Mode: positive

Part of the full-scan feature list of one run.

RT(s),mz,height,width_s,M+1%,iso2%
9,143.964,3.9e1,9,-,-
10,102.016,4.2e1,34,-,-
14,117.939,4.8e1,27,-,-
15,128.955,5.5e1,12,-,-
24,135.950,3.5e1,27,-,-
26,128.955,6.0e1,11,-,-
27,186.962,4.2e1,18,-,-
35,118.946,4.6e1,9,-,-
37,128.956,5.0e1,6,-,-
39,145.935,3.5e1,4,-,-
41,112.116,4.0e1,4,-,-
42,129.142,5.3e1,4,-,-
43,214.922,9.7e1,4,-,-
43,100.028,7.6e1,4,-,-
43,640.876,6.7e1,3,-,-
43,255.945,5.3e1,3,-,-
43,105.007,5.2e1,4,-,-
43,314.926,3.7e1,3,-,-
43,114.991,1.4e2,4,-,-
43,224.997,1.1e2,4,-,-
43,184.969,7.1e1,4,-,-
43,123.045,6.8e1,4,-,-
43,413.874,6.5e1,3,-,-
43,384.926,6.5e1,3,-,-
43,183.971,6.5e1,3,-,-
43,222.914,6.3e1,3,-,-
43,382.929,6.0e1,3,-,-
43,442.878,5.6e1,3,-,-
43,133.002,4.8e1,3,-,-
43,540.881,4.7e1,3,-,-
43,238.889,4.1e1,2,-,-
43,151.958,3.9e1,5,-,-
43,412.924,3.8e1,3,-,-
43,153.038,3.4e1,3,-,-
44,151.040,1.5e2,4,-,-
44,225.993,1.1e2,4,-,-
44,149.959,8.6e1,4,-,-
44,201.980,8.4e1,2,-,-
44,239.971,4.9e1,3,-,-
44,199.944,4.8e1,3,-,-
44,270.951,4.5e1,3,-,-
44,267.937,4.2e1,3,-,-
44,556.856,3.6e1,3,-,-
44,263.937,7.7e1,4,-,-
44,224.907,4.1e1,4,-,-
47,294.851,1.6e2,3,-,-
47,1221.377,1.2e2,3,-,-
47,376.810,1.0e2,3,-,-
47,1047.495,1.0e2,3,-,-
48,1038.464,7.1e1,3,-,-
50,348.785,1.4e2,3,-,-
50,544.740,1.3e2,2,-,-
50,381.083,1.3e2,4,-,-
50,133.065,1.1e2,3,-,-
50,139.919,1.0e2,2,-,-
50,320.964,7.8e1,3,-,-
50,101.074,4.4e1,2,-,-
51,104.360,1.0e2,2,-,-
51,104.405,5.9e1,2,-,-
51,605.016,5.9e1,5,-,-
51,105.116,1.0e2,4,-,-
51,102.058,9.6e1,3,-,-
52,159.081,1.3e2,3,-,-
53,176.113,8.2e1,3,-,-
53,219.030,8.1e1,6,-,-
53,455.116,1.4e2,3,-,-
55,228.056,7.9e1,4,-,-
55,247.059,5.0e1,6,-,-
55,859.121,1.5e2,3,-,-
55,265.022,5.2e1,4,-,-
56,739.155,1.5e2,3,-,-
56,1066.296,8.6e1,2,-,-
56,738.143,8.3e1,3,-,-
56,385.092,4.6e1,2,-,-
56,145.054,1.6e2,2,-,-
56,462.001,1.4e2,3,-,-
56,124.043,1.4e2,2,-,-
56,163.065,1.3e2,3,-,-
56,476.165,9.7e1,3,-,-
56,448.168,9.0e1,3,-,-
56,129.023,8.4e1,3,-,-
56,885.237,8.3e1,2,-,-
56,238.045,7.9e1,2,-,-
56,133.063,7.3e1,5,-,-
56,302.136,6.0e1,2,-,-
56,174.045,5.1e1,5,-,-
56,115.043,5.0e1,5,-,-
56,157.020,4.4e1,19,-,-
56,478.165,3.8e1,2,-,-
56,683.137,3.7e1,4,-,-
56,405.013,3.5e1,7,-,-
57,495.016,1.4e2,7,-,-
57,189.042,6.2e1,4,-,-
57,592.989,5.1e1,6,-,-
57,337.093,5.0e1,3,-,-
57,249.041,5.0e1,5,-,-
57,572.065,4.8e1,4,-,-
57,524.054,4.8e1,3,-,-
57,332.562,3.8e1,2,-,-
57,935.120,3.6e1,4,-,-
